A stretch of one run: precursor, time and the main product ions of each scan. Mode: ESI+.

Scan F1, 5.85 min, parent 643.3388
{"peaks": [[149.057, 9], [237.111, 5], [268.204, 5], [287.162, 5], [291.194, 4], [297.093, 4], [319.162, 5], [327.117, 5], [333.167, 100], [334.173, 17], [335.180, 13], [336.167, 6], [337.107, 35], [338.104, 4], [349.163, 7], [355.142, 4], [539.301, 5]]}

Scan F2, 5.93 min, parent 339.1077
{"peaks": [[120.089, 7], [251.106, 6], [293.168, 5], [296.857, 6], [297.061, 4], [306.101, 7], [321.243, 6], [337.105, 100], [337.163, 8], [337.193, 17], [339.109, 7]]}

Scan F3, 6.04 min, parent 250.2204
{"peaks": [[91.049, 79], [119.084, 37], [123.089, 63], [135.080, 63], [136.090, 100], [137.094, 70], [141.066, 37], [143.089, 53], [149.094, 70], [150.103, 43], [156.096, 44], [163.079, 52], [163.117, 57], [164.117, 69], [175.123, 49], [193.094, 50], [222.191, 37], [232.207, 41], [233.157, 43], [235.169, 79], [248.203, 38]]}

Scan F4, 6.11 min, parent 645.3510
{"peaks": [[220.099, 4], [249.190, 4], [295.192, 5], [317.173, 5], [333.168, 100], [334.171, 20], [335.182, 76], [336.184, 16], [337.104, 33], [338.110, 4]]}

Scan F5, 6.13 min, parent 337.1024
{"peaks": [[136.085, 3], [137.089, 4], [153.047, 4], [176.928, 3], [189.095, 4], [205.088, 3], [206.156, 4], [209.033, 4], [221.121, 3], [227.062, 4], [238.109, 4], [239.053, 3], [251.113, 4], [293.173, 6], [307.105, 4], [317.164, 3], [318.276, 2], [321.175, 2], [335.183, 50], [335.296, 18], [337.106, 100]]}

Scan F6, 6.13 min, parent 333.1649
{"peaks": [[133.065, 7], [149.061, 39], [150.062, 7], [186.874, 9], [203.104, 5], [217.124, 6], [239.124, 8], [246.742, 7], [277.135, 6], [278.181, 7], [295.192, 5], [296.189, 9], [299.146, 5], [331.197, 6], [333.168, 100]]}

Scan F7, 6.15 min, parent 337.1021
{"peaks": [[93.084, 3], [135.083, 3], [136.094, 3], [215.051, 4], [247.164, 3], [251.111, 3], [259.110, 3], [293.174, 4], [304.205, 4], [318.121, 3], [335.183, 25], [335.292, 5], [337.106, 100]]}

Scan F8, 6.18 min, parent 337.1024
{"peaks": [[135.094, 4], [139.952, 4], [145.109, 4], [163.108, 4], [203.039, 3], [209.153, 4], [224.126, 3], [246.149, 4], [249.148, 3], [259.252, 4], [293.175, 3], [294.171, 4], [305.179, 3], [334.181, 4], [335.079, 4], [335.184, 13], [335.299, 6], [337.105, 100]]}

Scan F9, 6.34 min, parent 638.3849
{"peaks": [[209.116, 9], [237.113, 40], [238.120, 6], [255.123, 11], [293.175, 8], [311.186, 61], [312.187, 16], [331.151, 4], [333.168, 100]]}

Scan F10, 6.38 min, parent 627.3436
{"peaks": [[133.081, 8], [149.055, 6], [150.064, 9], [193.099, 8], [311.173, 5], [313.185, 5], [315.158, 17], [316.291, 7], [317.130, 7], [317.175, 18], [318.141, 7], [318.172, 5], [319.180, 6], [332.145, 5], [333.168, 100], [334.176, 25], [335.179, 9], [337.103, 59], [338.100, 5], [453.815, 8], [462.871, 8], [525.247, 6], [587.243, 6]]}

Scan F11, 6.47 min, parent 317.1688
{"peaks": [[61.967, 7], [97.031, 7], [105.033, 15], [106.036, 11], [149.060, 100], [150.065, 13], [183.115, 6], [215.109, 6], [222.893, 9], [272.206, 7], [298.280, 6], [315.162, 28], [317.172, 14]]}

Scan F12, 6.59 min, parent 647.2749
{"peaks": [[123.116, 4], [303.082, 4], [333.167, 25], [334.169, 14], [337.107, 100], [338.109, 17], [339.112, 6], [351.155, 6], [351.283, 5], [613.328, 4]]}

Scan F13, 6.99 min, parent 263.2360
{"peaks": [[58.964, 7], [70.091, 7], [121.086, 6], [123.040, 6], [133.105, 7], [134.098, 7], [137.061, 5], [145.101, 5], [154.122, 5], [178.103, 7], [189.127, 7], [191.139, 5], [205.082, 5], [206.195, 5], [236.204, 9], [245.219, 5], [249.141, 7], [250.159, 6], [261.106, 12], [261.139, 11], [261.186, 17], [261.222, 13], [263.239, 100]]}

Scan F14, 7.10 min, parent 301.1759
{"peaks": [[109.099, 2], [137.157, 2], [164.116, 2], [173.093, 2], [190.135, 3], [205.065, 2], [207.210, 2], [213.136, 2], [219.108, 2], [235.213, 2], [259.043, 1], [261.078, 1], [271.128, 2], [279.091, 4], [283.104, 2], [283.167, 2], [283.206, 3], [285.333, 2], [297.101, 2], [299.126, 1], [299.164, 3], [301.179, 100]]}

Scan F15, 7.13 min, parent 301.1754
{"peaks": [[99.982, 4], [109.101, 5], [136.102, 4], [141.076, 4], [145.101, 4], [159.116, 6], [183.125, 5], [197.125, 5], [213.165, 4], [225.076, 5], [234.124, 4], [253.185, 3], [258.151, 8], [261.084, 5], [279.091, 6], [283.142, 6], [283.192, 3], [299.164, 10], [299.218, 4], [301.177, 100]]}

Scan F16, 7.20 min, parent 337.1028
{"peaks": [[159.016, 4], [161.091, 4], [168.875, 3], [175.110, 3], [182.163, 4], [203.111, 3], [221.119, 7], [224.136, 5], [241.170, 5], [243.211, 4], [252.240, 6], [274.950, 4], [289.002, 4], [292.869, 4], [293.170, 8], [297.134, 3], [299.167, 3], [300.274, 4], [315.151, 4], [319.207, 3], [321.126, 4], [321.312, 3], [335.126, 4], [335.183, 8], [335.259, 4], [337.107, 100]]}

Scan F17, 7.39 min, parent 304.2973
{"peaks": [[91.053, 12], [107.080, 5], [111.116, 5], [133.064, 4], [139.118, 5], [142.004, 5], [149.094, 4], [161.104, 5], [163.117, 5], [184.076, 7], [189.096, 5], [191.147, 4], [212.237, 17], [213.241, 9], [249.132, 4], [262.181, 6], [294.682, 5], [302.184, 3], [302.250, 6], [302.305, 4], [304.301, 100]]}

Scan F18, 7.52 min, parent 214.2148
{"peaks": [[111.116, 6], [150.964, 6], [154.099, 9], [164.064, 8], [172.022, 6], [191.969, 11], [201.084, 7], [201.110, 7], [212.179, 5], [214.218, 100]]}

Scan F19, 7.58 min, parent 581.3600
{"peaks": [[184.077, 7], [195.089, 3], [200.105, 4], [208.944, 3], [264.245, 2], [293.200, 3], [299.164, 4], [300.160, 2], [301.144, 13], [302.141, 5], [303.151, 3], [303.204, 5], [303.228, 10], [304.214, 2], [305.211, 2], [306.213, 3], [308.281, 3], [309.137, 3], [317.199, 3], [327.249, 3], [333.159, 8], [337.111, 7], [338.112, 5], [343.152, 3], [346.273, 3], [349.149, 2], [421.122, 3], [469.237, 4], [578.404, 3], [579.422, 2], [581.369, 100]]}

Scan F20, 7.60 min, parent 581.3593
{"peaks": [[184.072, 4], [246.080, 3], [264.113, 3], [270.133, 3], [288.137, 2], [299.161, 3], [301.140, 17], [302.140, 4], [302.217, 3], [303.208, 3], [309.196, 2], [315.181, 2], [319.185, 2], [327.162, 3], [331.183, 3], [337.105, 4], [341.207, 2], [351.181, 2], [445.343, 3], [469.232, 2], [560.398, 3], [562.267, 3], [579.358, 2], [581.367, 100]]}

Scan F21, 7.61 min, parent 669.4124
{"peaks": [[125.101, 10], [184.074, 14], [184.112, 6], [297.183, 7], [361.227, 5], [373.197, 6], [386.116, 6], [393.233, 6], [397.228, 5], [417.140, 4], [558.317, 7], [653.434, 6], [666.344, 10], [666.387, 4], [667.369, 4], [667.456, 7], [669.418, 100]]}

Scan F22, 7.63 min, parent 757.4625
{"peaks": [[102.017, 9], [147.092, 8], [184.077, 16], [220.028, 7], [349.202, 8], [361.234, 9], [365.128, 13], [391.260, 5], [414.224, 7], [421.219, 6], [481.272, 6], [507.238, 8], [754.491, 11], [757.470, 100]]}

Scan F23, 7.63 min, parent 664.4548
{"peaks": [[121.062, 7], [133.086, 8], [233.192, 18], [234.189, 7], [259.204, 9], [266.246, 10], [267.252, 7], [277.225, 11], [282.072, 10], [337.109, 8], [365.132, 15], [387.238, 13], [391.281, 8], [403.238, 7], [615.296, 7], [647.425, 9], [661.367, 8], [662.384, 9], [664.459, 100]]}

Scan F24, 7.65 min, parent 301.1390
{"peaks": [[145.097, 7], [183.116, 6], [214.138, 6], [245.082, 10], [249.725, 8], [259.155, 6], [265.253, 5], [280.871, 7], [282.281, 11], [283.177, 5], [285.154, 5], [299.164, 24], [299.225, 7], [301.140, 100]]}

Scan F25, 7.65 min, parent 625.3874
{"peaks": [[104.107, 1], [167.117, 1], [181.095, 1], [184.073, 6], [199.088, 1], [200.101, 1], [214.123, 1], [258.152, 1], [271.151, 2], [301.140, 1], [315.203, 1], [333.171, 1], [333.222, 1], [335.126, 1], [335.256, 1], [337.109, 1], [349.185, 1], [351.143, 1], [353.159, 1], [365.134, 1], [375.217, 1], [378.428, 1], [391.188, 1], [392.194, 1], [415.250, 1], [419.221, 2], [429.159, 1], [483.329, 1], [493.691, 1], [606.396, 1], [615.367, 1], [620.377, 1], [621.453, 1], [622.437, 3], [623.451, 1], [625.392, 100]]}

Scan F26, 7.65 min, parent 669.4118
{"peaks": [[130.086, 2], [165.057, 2], [184.075, 8], [185.075, 2], [259.108, 1], [329.203, 1], [337.104, 3], [349.170, 1], [355.294, 2], [357.233, 2], [366.140, 1], [371.078, 1], [385.232, 1], [392.218, 2], [397.290, 2], [413.283, 3], [538.800, 2], [591.396, 2], [654.377, 1], [665.470, 2], [666.372, 2], [667.405, 1], [667.479, 3], [669.416, 100]]}

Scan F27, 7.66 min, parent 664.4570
{"peaks": [[133.084, 9], [177.116, 9], [184.072, 40], [185.070, 8], [233.189, 34], [265.163, 8], [266.244, 16], [277.214, 19], [279.227, 19], [301.168, 15], [318.188, 11], [321.261, 8], [337.103, 23], [365.142, 13], [385.202, 8], [387.250, 17], [405.201, 7], [503.769, 12], [531.788, 11], [548.818, 12], [557.753, 11], [569.315, 13], [645.287, 9], [647.188, 10], [647.432, 21], [648.446, 11], [661.401, 16], [661.884, 10], [662.357, 14], [664.458, 100]]}

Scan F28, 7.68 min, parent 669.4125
{"peaks": [[184.071, 14], [200.943, 8], [202.148, 7], [222.106, 7], [261.000, 7], [326.180, 7], [329.167, 6], [329.210, 4], [333.186, 7], [361.237, 11], [365.133, 23], [366.133, 15], [391.273, 5], [393.262, 5], [413.197, 4], [413.285, 5], [431.232, 7], [462.682, 7], [510.149, 8], [648.433, 5], [654.449, 5], [656.823, 7], [661.862, 6], [667.343, 8], [669.414, 100]]}

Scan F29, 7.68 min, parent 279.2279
{"peaks": [[149.024, 100], [150.026, 9], [167.034, 7], [205.100, 5], [221.117, 4], [263.244, 6], [277.152, 7], [277.213, 8], [277.252, 10]]}

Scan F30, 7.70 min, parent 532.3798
{"peaks": [[121.067, 14], [133.087, 9], [165.090, 11], [177.118, 12], [186.076, 9], [200.104, 10], [207.073, 11], [207.101, 10], [233.187, 26], [234.190, 7], [259.146, 11], [277.219, 13], [281.210, 13], [281.275, 11], [301.139, 38], [302.148, 14], [303.240, 10], [306.748, 13], [321.241, 8], [333.165, 7], [343.752, 11], [359.164, 10], [365.131, 10], [383.276, 7], [403.226, 14], [405.250, 10], [471.319, 7], [515.355, 100], [516.358, 20], [516.397, 9], [517.363, 10], [529.313, 16], [529.908, 12], [530.260, 14], [530.313, 18], [532.382, 71]]}

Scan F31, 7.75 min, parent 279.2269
{"peaks": [[121.028, 4], [149.023, 100], [149.098, 4], [150.027, 8], [205.082, 6], [261.224, 5], [277.176, 6], [277.215, 5], [277.251, 9], [279.229, 6]]}

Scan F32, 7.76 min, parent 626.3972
{"peaks": [[124.999, 5], [127.017, 7], [145.078, 7], [184.074, 100], [189.096, 7], [228.227, 7], [229.142, 10], [283.126, 4], [289.208, 7], [291.162, 6], [291.200, 7], [301.155, 5], [332.219, 5], [333.166, 10], [337.097, 6], [361.193, 5], [365.138, 21], [371.195, 6], [396.217, 5], [399.155, 4], [409.010, 7], [489.735, 7], [562.842, 6], [624.339, 7], [624.871, 9], [626.402, 55]]}

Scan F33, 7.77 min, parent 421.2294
{"peaks": [[114.928, 4], [146.982, 15], [171.100, 3], [184.073, 6], [185.123, 3], [188.076, 3], [195.175, 7], [204.116, 5], [205.100, 5], [214.223, 4], [221.053, 16], [239.046, 6], [277.342, 5], [317.206, 6], [321.148, 12], [327.184, 6], [351.192, 4], [378.154, 4], [405.302, 3], [419.131, 5], [419.181, 5], [419.307, 3], [421.234, 100]]}

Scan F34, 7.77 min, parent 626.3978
{"peaks": [[111.116, 7], [133.089, 7], [163.075, 5], [178.111, 8], [184.075, 100], [185.076, 13], [246.136, 9], [251.198, 5], [295.044, 7], [298.106, 8], [301.143, 9], [319.222, 7], [329.251, 5], [333.165, 5], [337.102, 8], [351.197, 7], [353.130, 7], [355.155, 7], [365.132, 26], [366.140, 8], [367.124, 5], [367.250, 5], [406.697, 8], [421.222, 5], [445.272, 11], [487.340, 10], [580.284, 6], [610.808, 7], [623.326, 9], [623.410, 7], [624.868, 8], [626.395, 48]]}

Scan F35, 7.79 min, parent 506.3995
{"peaks": [[104.106, 36], [105.109, 12], [132.101, 11], [133.085, 11], [165.094, 9], [175.100, 7], [175.140, 8], [177.108, 16], [184.030, 8], [184.074, 34], [210.115, 7], [226.177, 7], [233.079, 6], [238.181, 7], [251.193, 10], [258.150, 9], [279.230, 8], [301.141, 28], [301.216, 6], [302.145, 10], [348.162, 8], [350.802, 8], [363.187, 9], [369.244, 8], [380.222, 7], [388.750, 8], [389.785, 7], [391.197, 8], [419.276, 7], [433.241, 10], [434.236, 8], [445.272, 13], [503.823, 7], [504.341, 40], [504.811, 18], [506.406, 100]]}

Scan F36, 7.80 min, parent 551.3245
{"peaks": [[106.047, 8], [133.085, 8], [149.023, 6], [177.109, 6], [199.122, 6], [239.083, 7], [243.124, 9], [243.155, 6], [255.147, 6], [283.118, 7], [291.222, 5], [295.227, 7], [297.241, 9], [301.142, 24], [302.148, 7], [311.202, 5], [315.192, 5], [317.164, 8], [321.141, 5], [327.162, 8], [333.204, 6], [372.198, 6], [388.289, 9], [416.260, 6], [477.271, 7], [484.306, 7], [508.304, 6], [516.312, 6], [540.347, 8], [540.839, 8], [544.563, 6], [548.665, 6], [548.863, 17], [549.356, 32], [549.793, 6], [551.330, 100]]}

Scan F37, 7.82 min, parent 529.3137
{"peaks": [[125.001, 15], [133.086, 7], [144.081, 9], [165.091, 10], [184.073, 10], [221.141, 6], [233.072, 10], [241.244, 7], [248.218, 7], [249.182, 10], [251.101, 6], [265.167, 8], [275.196, 14], [279.237, 8], [282.209, 8], [287.155, 8], [289.692, 8], [295.223, 10], [301.142, 35], [387.293, 9], [406.412, 8], [412.222, 8], [423.290, 8], [455.264, 11], [457.244, 8], [504.287, 8], [509.732, 8], [518.344, 11], [518.827, 15], [526.308, 11], [526.342, 8], [526.385, 10], [526.838, 9], [527.254, 11], [527.334, 20], [529.313, 100]]}

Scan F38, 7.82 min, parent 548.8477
{"peaks": [[134.093, 27], [135.079, 36], [147.072, 27], [165.093, 35], [184.074, 43], [197.147, 26], [212.132, 28], [221.136, 42], [244.143, 26], [247.201, 32], [268.205, 26], [270.243, 29], [271.176, 23], [273.184, 48], [281.244, 26], [289.179, 27], [291.234, 53], [292.240, 28], [300.080, 27], [301.141, 28], [309.157, 27], [337.096, 42], [367.734, 28], [378.119, 29], [388.305, 28], [441.276, 24], [449.259, 29], [514.327, 27], [537.877, 41], [538.364, 25], [538.855, 23], [540.254, 24], [545.395, 31], [545.938, 32], [546.827, 26], [548.844, 100]]}

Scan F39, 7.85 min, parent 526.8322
{"peaks": [[89.062, 23], [124.073, 20], [133.087, 33], [154.939, 21], [184.075, 25], [209.122, 30], [221.136, 44], [233.172, 23], [243.153, 67], [245.123, 26], [247.201, 19], [251.125, 30], [255.236, 22], [259.169, 22], [279.094, 19], [287.149, 18], [297.248, 28], [299.164, 26], [301.144, 100], [301.218, 27], [302.145, 26], [320.694, 21], [337.108, 29], [372.256, 24], [388.147, 21], [392.262, 18], [396.934, 20], [445.742, 23], [455.744, 32], [455.778, 23], [456.260, 22], [518.335, 21], [519.333, 22], [524.360, 17], [525.286, 26], [526.840, 49]]}

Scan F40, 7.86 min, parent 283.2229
{"peaks": [[88.994, 9], [95.085, 5], [135.113, 6], [137.096, 9], [150.027, 11], [177.162, 7], [179.142, 5], [183.117, 9], [215.206, 6], [219.206, 9], [225.185, 11], [228.973, 10], [237.073, 8], [237.134, 7], [239.179, 6], [240.997, 10], [243.162, 9], [245.227, 6], [260.082, 8], [263.194, 6], [263.231, 22], [265.211, 11], [265.253, 6], [267.271, 6], [269.192, 8], [280.276, 5], [281.168, 12], [281.249, 15], [283.226, 100]]}

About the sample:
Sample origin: Tunicata
Acquired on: Bruker Maxis qTOF
Preparation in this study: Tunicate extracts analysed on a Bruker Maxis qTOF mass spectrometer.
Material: tunicate extract
Method: Bruker Maxis qTOF
Setting: South Africa marine collection
Project: South African Tunicate Collection
